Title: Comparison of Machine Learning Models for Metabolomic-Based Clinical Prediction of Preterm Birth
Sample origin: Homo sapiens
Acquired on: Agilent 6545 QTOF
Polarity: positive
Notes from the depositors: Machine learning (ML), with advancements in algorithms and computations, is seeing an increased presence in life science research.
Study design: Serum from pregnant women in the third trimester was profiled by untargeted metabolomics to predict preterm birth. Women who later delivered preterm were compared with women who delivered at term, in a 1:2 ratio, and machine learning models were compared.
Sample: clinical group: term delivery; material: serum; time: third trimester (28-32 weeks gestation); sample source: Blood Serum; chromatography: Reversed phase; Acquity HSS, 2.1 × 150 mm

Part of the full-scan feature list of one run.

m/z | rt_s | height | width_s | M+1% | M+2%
136.056 | 352 | 1.4e3 | 8 | - | -
273.109 | 352 | 5.4e2 | 5 | - | -
237.109 | 352 | 2.1e3 | 9 | - | -
203.065 | 352 | 7.7e2 | 3 | - | -
253.104 | 352 | 5.2e2 | 9 | - | -
172.028 | 353 | 2.6e3 | 8 | - | -
100.082 | 353 | 4.2e2 | 5 | - | -
375.234 | 353 | 2.6e3 | 9 | - | -
581.349 | 353 | 1.3e3 | 8 | 30 | -
290.044 | 353 | 1.2e3 | 8 | - | -
196.131 | 353 | 7.0e2 | 3 | - | -
241.104 | 353 | 2.8e3 | 4 | 15 | -
329.193 | 353 | 2.2e3 | 5 | - | -
283.151 | 353 | 1.6e3 | 5 | - | -
173.052 | 353 | 4.4e2 | 5 | - | -
179.599 | 354 | 1.3e3 | 3 | 23 | -
274.658 | 354 | 1.0e3 | 2 | - | -
345.187 | 354 | 8.4e2 | 10 | - | -
279.156 | 354 | 1.8e3 | 10 | 17 | -
211.098 | 354 | 1.6e3 | 2 | - | -
86.517 | 354 | 6.5e2 | 8 | - | -
404.194 | 354 | 4.6e2 | 3 | - | -
376.238 | 354 | 4.4e2 | 8 | - | -
179.083 | 354 | 4.2e2 | 2 | - | -
129.091 | 354 | 6.4e2 | 3 | - | -
465.246 | 354 | 6.3e2 | 3 | - | -
125.095 | 354 | 4.7e2 | 4 | - | -
105.051 | 355 | 9.6e2 | 3 | - | -
219.098 | 355 | 7.7e2 | 3 | - | -
285.130 | 355 | 4.1e2 | 4 | - | -
156.138 | 355 | 8.4e2 | 4 | - | -
363.272 | 355 | 5.5e2 | 2 | - | -
214.075 | 355 | 4.0e2 | 4 | - | -
125.565 | 355 | 4.3e2 | 2 | - | -
181.122 | 355 | 4.2e2 | 4 | - | -
355.126 | 356 | 9.6e2 | 3 | - | -
229.141 | 356 | 9.3e2 | 4 | - | -
179.104 | 356 | 1.0e3 | 4 | - | -
273.167 | 356 | 9.9e2 | 4 | - | -
245.174 | 356 | 4.7e2 | 2 | - | -
374.214 | 357 | 1.3e3 | 5 | - | -
625.375 | 357 | 9.0e2 | 7 | 26 | -
420.263 | 357 | 5.4e2 | 10 | - | -
123.091 | 357 | 4.8e2 | 2 | - | -
223.130 | 358 | 2.5e3 | 4 | 15 | -
223.094 | 358 | 1.1e3 | 16 | - | -
152.016 | 358 | 8.2e2 | 4 | - | -
327.177 | 358 | 4.5e2 | 10 | - | -
209.078 | 359 | 1.1e3 | 5 | - | -
195.099 | 359 | 7.6e2 | 5 | - | -
419.260 | 360 | 2.6e3 | 9 | - | -
333.144 | 360 | 1.9e3 | 3 | 19 | -
287.182 | 360 | 1.7e3 | 4 | - | -
310.200 | 360 | 6.2e2 | 3 | - | -
144.138 | 360 | 1.4e3 | 3 | - | -
231.060 | 360 | 4.3e2 | 3 | - | -
346.196 | 360 | 5.1e2 | 7 | - | -
224.127 | 360 | 4.7e2 | 6 | - | -
240.099 | 361 | 5.2e2 | 2 | - | -
343.172 | 361 | 3.9e2 | 5 | - | -
149.024 | 362 | 9.5e2 | 4 | - | -
669.401 | 362 | 4.5e2 | 8 | - | -
295.151 | 362 | 2.2e3 | 8 | 13 | -
280.018 | 362 | 8.2e2 | 3 | - | -
271.151 | 363 | 1.7e3 | 8 | - | -
281.135 | 363 | 9.9e2 | 12 | - | -
257.136 | 363 | 6.3e2 | 8 | - | -
319.114 | 363 | 5.1e2 | 8 | - | -
181.122 | 363 | 6.0e2 | 4 | - | -
464.290 | 364 | 5.6e2 | 10 | - | -
295.189 | 364 | 4.3e2 | 2 | - | -
177.148 | 364 | 6.7e2 | 3 | - | -
313.161 | 365 | 5.3e2 | 11 | - | -
229.143 | 365 | 2.4e3 | 4 | 12 | -
309.130 | 365 | 1.6e3 | 5 | - | -
261.108 | 365 | 1.1e3 | 4 | - | -
235.094 | 365 | 3.9e2 | 4 | - | -
291.118 | 366 | 9.1e2 | 8 | - | -
368.209 | 366 | 4.9e2 | 8 | - | -
247.153 | 366 | 4.9e2 | 4 | - | -
265.104 | 366 | 5.4e2 | 8 | - | -
236.127 | 366 | 1.1e3 | 3 | - | -
142.122 | 366 | 4.0e2 | 6 | - | -
317.192 | 366 | 3.9e2 | 3 | - | -
251.125 | 367 | 2.3e3 | 5 | - | -
163.567 | 367 | 5.4e2 | 7 | - | -
222.045 | 367 | 5.0e2 | 3 | - | -
244.026 | 367 | 4.2e2 | 2 | - | -
239.162 | 367 | 1.6e3 | 4 | 15 | -
508.316 | 367 | 6.6e2 | 9 | - | -
122.964 | 367 | 4.5e2 | 90 | - | -
253.104 | 367 | 5.5e2 | 5 | - | -
283.151 | 368 | 2.5e3 | 4 | 18 | -
390.221 | 368 | 5.5e2 | 8 | - | -
253.140 | 368 | 2.5e3 | 8 | 11 | -
158.002 | 368 | 4.1e2 | 50 | - | -
507.313 | 369 | 2.5e3 | 9 | - | -
178.086 | 369 | 2.1e3 | 4 | - | -
255.120 | 369 | 9.2e2 | 4 | - | -
225.110 | 369 | 8.6e2 | 5 | - | -
277.104 | 369 | 4.9e2 | 8 | - | -
182.118 | 370 | 3.9e2 | 3 | - | -
204.099 | 370 | 2.8e3 | 4 | - | -
202.099 | 370 | 1.0e3 | 4 | - | -
160.957 | 370 | 4.2e2 | 32 | - | -
296.149 | 370 | 4.0e2 | 4 | - | -
285.095 | 371 | 9.3e2 | 4 | - | -
339.177 | 371 | 4.3e2 | 6 | - | -
211.094 | 372 | 7.5e2 | 5 | - | -
125.096 | 372 | 7.3e2 | 4 | - | -
347.158 | 372 | 5.0e2 | 3 | - | -
551.339 | 372 | 2.4e3 | 8 | - | -
265.141 | 372 | 1.3e3 | 12 | - | -
233.076 | 372 | 3.9e2 | 2 | - | -
342.188 | 372 | 9.7e2 | 3 | - | -
277.141 | 373 | 1.6e3 | 12 | - | -
303.119 | 373 | 1.2e3 | 4 | - | -
552.342 | 373 | 5.6e2 | 9 | - | -
209.114 | 373 | 1.8e3 | 4 | - | -
325.161 | 373 | 6.0e2 | 12 | - | -
209.078 | 374 | 8.0e2 | 4 | - | -
236.129 | 375 | 7.1e2 | 4 | - | -
357.187 | 375 | 1.8e3 | 3 | - | -
241.141 | 375 | 1.4e3 | 5 | - | -
302.232 | 375 | 7.0e2 | 3 | - | -
88.509 | 375 | 5.2e2 | 22 | - | -
239.162 | 375 | 2.0e3 | 4 | 19 | -
595.365 | 375 | 1.8e3 | 8 | - | -
305.135 | 376 | 6.5e2 | 6 | - | -
180.048 | 376 | 4.8e2 | 3 | - | -
231.099 | 376 | 1.0e3 | 7 | - | -
183.149 | 377 | 1.3e3 | 4 | - | -
596.368 | 377 | 4.8e2 | 8 | - | -
197.079 | 377 | 1.3e3 | 4 | - | -
285.130 | 378 | 7.8e2 | 5 | - | -
225.146 | 378 | 6.0e2 | 4 | - | -
264.157 | 379 | 1.3e3 | 3 | - | -
639.391 | 379 | 1.3e3 | 8 | - | -
289.102 | 379 | 7.3e2 | 5 | - | -
275.125 | 379 | 3.9e2 | 13 | - | -
249.109 | 379 | 1.2e3 | 4 | - | -
255.120 | 379 | 1.0e3 | 3 | - | -
227.127 | 380 | 8.8e2 | 6 | - | -
105.033 | 380 | 6.3e2 | 3 | - | -
242.175 | 380 | 6.2e2 | 3 | - | -
311.182 | 380 | 5.9e2 | 19 | - | -
285.167 | 380 | 4.7e2 | 10 | - | -
261.110 | 380 | 1.5e3 | 8 | 23 | -
223.094 | 380 | 1.4e3 | 6 | - | -
640.394 | 380 | 4.0e2 | 7 | - | -
302.032 | 380 | 3.9e2 | 3 | - | -
353.202 | 381 | 7.5e2 | 9 | - | -
323.146 | 381 | 7.0e2 | 19 | - | -
326.982 | 381 | 4.2e2 | 3 | - | -
235.130 | 381 | 2.4e3 | 7 | - | -
363.216 | 382 | 6.3e2 | 3 | - | -
683.417 | 382 | 7.1e2 | 8 | - | -
222.146 | 383 | 2.2e3 | 8 | - | -
279.156 | 383 | 2.2e3 | 12 | - | -
299.146 | 383 | 1.3e3 | 4 | - | -
212.164 | 383 | 3.9e2 | 2 | - | -
235.094 | 383 | 1.6e3 | 4 | - | -
252.156 | 383 | 9.9e2 | 4 | - | -
375.216 | 383 | 7.6e2 | 9 | - | -
265.141 | 384 | 1.3e3 | 6 | - | -
197.115 | 384 | 4.2e2 | 4 | - | -
157.079 | 384 | 7.9e2 | 4 | - | -
369.187 | 385 | 4.4e2 | 13 | - | -
223.149 | 385 | 3.9e2 | 4 | - | -
280.160 | 385 | 3.9e2 | 5 | - | -
357.188 | 385 | 2.4e3 | 3 | 17 | -
242.115 | 385 | 4.8e2 | 3 | - | -
255.193 | 386 | 1.1e3 | 4 | - | -
202.081 | 386 | 4.0e2 | 3 | - | -
351.176 | 386 | 6.4e2 | 9 | - | -
212.037 | 386 | 4.1e2 | 3 | - | -
134.096 | 386 | 2.8e3 | 3 | 12 | -
337.162 | 386 | 1.9e3 | 4 | 18 | -
252.123 | 386 | 1.6e3 | 3 | - | -
397.229 | 386 | 7.3e2 | 9 | - | -
727.443 | 386 | 4.0e2 | 6 | - | -
367.268 | 387 | 6.9e2 | 6 | - | -
203.110 | 387 | 5.2e2 | 8 | - | -
122.096 | 387 | 1.3e3 | 4 | - | -
265.104 | 387 | 7.9e2 | 7 | - | -
243.157 | 388 | 1.4e3 | 6 | - | -
293.195 | 388 | 8.6e2 | 5 | - | -
195.099 | 388 | 2.6e3 | 4 | - | -
279.120 | 388 | 7.9e2 | 5 | - | -
250.141 | 388 | 6.0e2 | 5 | - | -
89.008 | 389 | 4.1e2 | 23 | - | -
419.243 | 389 | 6.3e2 | 8 | - | -
329.156 | 389 | 7.7e2 | 9 | - | -
246.242 | 390 | 2.6e3 | 4 | 16 | -
241.104 | 390 | 6.6e2 | 3 | - | -
268.225 | 390 | 5.0e2 | 3 | - | -
241.177 | 390 | 4.7e2 | 6 | - | -
271.151 | 391 | 4.4e2 | 12 | - | -
433.275 | 391 | 1.1e3 | 10 | - | -
339.177 | 391 | 6.8e2 | 10 | - | -
124.551 | 391 | 4.2e2 | 8 | - | -
302.031 | 391 | 9.5e2 | 4 | - | -
304.028 | 391 | 5.9e2 | 3 | - | -
214.143 | 391 | 5.7e2 | 3 | - | -
238.177 | 392 | 1.1e3 | 3 | - | -
441.255 | 392 | 4.6e2 | 10 | - | -
309.130 | 392 | 4.5e2 | 14 | - | -
477.302 | 393 | 1.3e3 | 11 | - | -
219.174 | 393 | 5.5e2 | 5 | - | -
403.229 | 393 | 5.3e2 | 10 | - | -
287.182 | 393 | 4.6e2 | 4 | - | -
192.107 | 394 | 4.8e2 | 15 | - | -
291.120 | 394 | 4.1e2 | 8 | - | -
297.130 | 394 | 1.3e3 | 4 | - | -
432.255 | 394 | 1.2e3 | 6 | - | -
521.328 | 395 | 1.8e3 | 9 | - | -
259.130 | 395 | 4.2e2 | 4 | - | -
219.099 | 395 | 8.8e2 | 4 | - | -
267.120 | 395 | 2.3e3 | 5 | 11 | -
122.096 | 395 | 1.8e3 | 5 | - | -
227.104 | 395 | 7.9e2 | 4 | - | -
107.086 | 395 | 5.4e2 | 18 | - | -
253.141 | 396 | 2.2e3 | 6 | - | -
120.081 | 396 | 4.2e2 | 2 | - | -
144.138 | 396 | 1.4e3 | 4 | - | -
463.269 | 396 | 4.0e2 | 6 | - | -
273.109 | 396 | 6.3e2 | 4 | - | -
522.331 | 396 | 4.8e2 | 10 | - | -
211.133 | 396 | 4.5e2 | 6 | - | -
236.162 | 396 | 4.4e2 | 3 | - | -
263.125 | 397 | 2.5e3 | 6 | 12 | -
206.118 | 397 | 4.0e2 | 2 | - | -
193.120 | 397 | 1.4e3 | 7 | - | -
311.109 | 397 | 8.2e2 | 4 | - | -
223.093 | 397 | 4.3e2 | 15 | - | -
285.166 | 398 | 1.4e3 | 4 | - | -
387.234 | 398 | 1.2e3 | 6 | 20 | -
305.135 | 398 | 4.9e2 | 11 | - | -
287.183 | 398 | 4.2e2 | 3 | - | -
565.354 | 398 | 1.7e3 | 9 | 23 | -
263.161 | 398 | 2.6e3 | 3 | - | -
214.143 | 398 | 5.2e2 | 4 | - | -
331.208 | 399 | 7.2e2 | 7 | - | -
243.158 | 399 | 6.0e2 | 5 | - | -
264.164 | 399 | 4.0e2 | 3 | - | -
285.130 | 400 | 2.3e3 | 4 | 12 | -
609.381 | 400 | 1.6e3 | 9 | - | -
256.190 | 400 | 5.3e2 | 3 | - | -
278.172 | 400 | 4.1e2 | 3 | - | -
142.562 | 400 | 1.1e3 | 3 | - | -
131.001 | 400 | 5.1e2 | 4 | - | -
401.168 | 400 | 1.7e3 | 3 | 18 | -
109.101 | 400 | 1.5e3 | 3 | - | -
227.126 | 400 | 1.2e3 | 4 | - | -
289.096 | 400 | 7.2e2 | 4 | - | -
311.145 | 401 | 9.4e2 | 6 | - | -
123.091 | 401 | 5.4e2 | 42 | - | -
247.130 | 401 | 6.8e2 | 6 | - | -
653.407 | 402 | 1.4e3 | 9 | - | -
183.101 | 402 | 1.9e3 | 15 | - | -
205.083 | 402 | 7.7e2 | 18 | - | -
119.086 | 402 | 4.0e2 | 2 | - | -
170.154 | 403 | 5.3e2 | 3 | - | -
654.410 | 403 | 4.3e2 | 8 | - | -
89.008 | 403 | 3.9e2 | 5 | - | -
360.712 | 403 | 4.0e2 | 7 | - | -
271.115 | 404 | 2.4e3 | 6 | - | -
697.433 | 404 | 7.6e2 | 9 | - | -
375.234 | 404 | 7.3e2 | 7 | - | -
238.142 | 404 | 4.1e2 | 3 | - | -
177.007 | 405 | 5.0e2 | 80 | - | -
360.211 | 405 | 9.0e2 | 9 | - | -
208.133 | 405 | 5.7e2 | 4 | - | -
253.177 | 406 | 5.0e2 | 4 | - | -
297.130 | 406 | 1.0e3 | 4 | - | -
382.224 | 407 | 1.3e3 | 9 | 37 | -
261.109 | 407 | 1.9e3 | 4 | - | -
257.171 | 407 | 8.5e2 | 4 | - | -
177.089 | 407 | 5.3e2 | 5 | - | -
419.260 | 407 | 4.8e2 | 8 | - | -
237.146 | 407 | 2.5e3 | 5 | - | -
226.974 | 407 | 9.5e2 | 3 | - | -
90.008 | 407 | 8.5e2 | 89 | - | -
334.237 | 408 | 1.2e3 | 3 | - | -
219.175 | 408 | 4.7e2 | 9 | - | -
741.458 | 408 | 4.1e2 | 8 | - | -
251.125 | 408 | 1.3e3 | 5 | - | -
123.081 | 408 | 1.2e3 | 21 | - | -
112.059 | 408 | 5.4e2 | 3 | - | -
193.120 | 409 | 1.2e3 | 4 | - | -
267.120 | 409 | 1.4e3 | 3 | - | -
404.237 | 409 | 1.1e3 | 9 | 39 | -
323.181 | 409 | 6.1e2 | 10 | - | -
126.549 | 409 | 6.3e2 | 3 | - | -
210.146 | 410 | 1.4e3 | 3 | - | -
231.099 | 410 | 1.2e3 | 3 | - | -
188.164 | 410 | 6.0e2 | 4 | - | -
235.094 | 410 | 5.2e2 | 4 | - | -
339.177 | 410 | 4.0e2 | 7 | - | -
426.250 | 410 | 1.1e3 | 8 | - | -
213.112 | 410 | 5.6e2 | 5 | - | -
264.163 | 411 | 5.3e2 | 2 | - | -
448.264 | 411 | 8.4e2 | 10 | 59 | -
426.752 | 412 | 5.2e2 | 9 | - | -
101.949 | 412 | 9.1e2 | 86 | - | -
205.120 | 413 | 2.7e3 | 4 | - | -
315.177 | 413 | 2.2e3 | 4 | - | -
264.157 | 413 | 2.1e3 | 3 | - | -
369.141 | 413 | 9.2e2 | 4 | - | -
470.276 | 413 | 6.5e2 | 9 | - | -
122.097 | 413 | 4.3e2 | 14 | - | -
158.002 | 413 | 4.2e2 | 36 | - | -
389.214 | 413 | 4.2e2 | 7 | - | -
242.175 | 414 | 6.0e2 | 3 | - | -
259.054 | 415 | 7.1e2 | 4 | - | -
323.146 | 415 | 6.0e2 | 9 | - | -
319.117 | 415 | 5.5e2 | 3 | - | -
146.565 | 415 | 5.0e2 | 8 | - | -
202.119 | 415 | 4.9e2 | 4 | - | -
447.271 | 415 | 4.7e2 | 4 | - | -
230.175 | 415 | 1.8e3 | 6 | - | -
271.151 | 415 | 1.6e3 | 4 | - | -
241.075 | 415 | 8.1e2 | 4 | - | -
219.097 | 415 | 6.4e2 | 5 | - | -
355.172 | 415 | 5.5e2 | 3 | - | -
157.122 | 415 | 5.4e2 | 3 | - | -
289.141 | 415 | 5.1e2 | 8 | - | -
125.095 | 415 | 4.9e2 | 4 | - | -
247.092 | 416 | 2.5e3 | 3 | - | -
141.554 | 416 | 1.9e3 | 4 | - | -
185.117 | 416 | 1.6e3 | 4 | - | -
492.290 | 416 | 5.8e2 | 8 | - | -
139.112 | 416 | 4.5e2 | 3 | - | -
132.549 | 416 | 4.1e2 | 4 | - | -
137.096 | 416 | 6.4e2 | 8 | - | -
223.131 | 416 | 5.1e2 | 10 | - | -
196.142 | 416 | 4.2e2 | 6 | - | -
226.180 | 416 | 2.4e3 | 4 | 13 | -
205.084 | 416 | 4.6e2 | 4 | - | -
244.190 | 417 | 2.0e3 | 4 | - | -
223.094 | 417 | 4.0e2 | 3 | - | -
423.198 | 418 | 8.0e2 | 4 | - | -
219.138 | 418 | 4.1e2 | 4 | - | -
158.154 | 418 | 9.0e2 | 4 | - | -
279.039 | 419 | 1.2e3 | 3 | - | -
256.130 | 419 | 4.5e2 | 2 | - | -
279.120 | 419 | 7.8e2 | 4 | - | -
193.120 | 419 | 7.4e2 | 4 | - | -
281.172 | 419 | 4.1e2 | 2 | - | -
313.161 | 419 | 6.0e2 | 3 | - | -
263.130 | 419 | 4.1e2 | 3 | - | -
265.104 | 420 | 8.1e2 | 4 | - | -
337.161 | 420 | 6.9e2 | 9 | - | -
259.130 | 420 | 5.4e2 | 8 | - | -
209.151 | 421 | 8.4e2 | 5 | - | -
167.107 | 421 | 5.3e2 | 8 | - | -
151.148 | 421 | 4.5e2 | 3 | - | -
121.101 | 422 | 5.3e2 | 14 | - | -
123.116 | 422 | 4.8e2 | 9 | - | -
169.086 | 422 | 1.1e3 | 12 | - | -
237.109 | 422 | 9.1e2 | 6 | - | -
139.112 | 422 | 4.4e2 | 8 | - | -
207.099 | 422 | 4.3e2 | 4 | - | -
253.141 | 422 | 1.4e3 | 5 | - | -
186.149 | 422 | 4.7e2 | 3 | - | -
265.141 | 423 | 1.1e3 | 12 | - | -
442.336 | 423 | 6.1e2 | 7 | - | -
337.197 | 423 | 5.7e2 | 5 | - | -
211.132 | 423 | 4.4e2 | 7 | - | -
353.193 | 423 | 4.3e2 | 4 | - | -
535.344 | 424 | 8.1e2 | 11 | - | -
313.198 | 424 | 7.7e2 | 4 | - | -
89.008 | 424 | 5.3e2 | 38 | - | -
381.187 | 424 | 4.4e2 | 11 | - | -
339.141 | 424 | 4.3e2 | 14 | - | -
132.004 | 424 | 1.5e3 | 92 | - | -
249.146 | 424 | 1.3e3 | 22 | - | -
292.152 | 425 | 6.7e2 | 3 | - | -
236.162 | 425 | 8.9e2 | 9 | - | -
491.316 | 425 | 7.8e2 | 9 | - | -
292.190 | 425 | 4.8e2 | 2 | - | -
253.104 | 426 | 1.8e3 | 4 | - | -
623.396 | 426 | 1.0e3 | 9 | 34 | -
269.172 | 426 | 4.6e2 | 6 | - | -
221.114 | 426 | 4.4e2 | 9 | - | -
275.125 | 426 | 3.9e2 | 11 | - | -
251.125 | 426 | 1.7e3 | 12 | - | -
291.120 | 426 | 1.6e3 | 4 | - | -
219.099 | 426 | 8.1e2 | 4 | - | -
191.164 | 426 | 4.5e2 | 2 | - | -
579.369 | 427 | 1.1e3 | 10 | - | -
251.162 | 427 | 7.7e2 | 19 | - | -
239.163 | 427 | 5.5e2 | 4 | - | -
285.203 | 427 | 6.2e2 | 4 | - | -
253.177 | 427 | 1.3e3 | 4 | - | -
461.271 | 427 | 4.1e2 | 8 | - | -
667.422 | 428 | 1.0e3 | 10 | 38 | -
153.128 | 428 | 5.2e2 | 4 | - | -
367.218 | 428 | 8.5e2 | 8 | - | -
490.297 | 429 | 1.2e3 | 6 | - | -
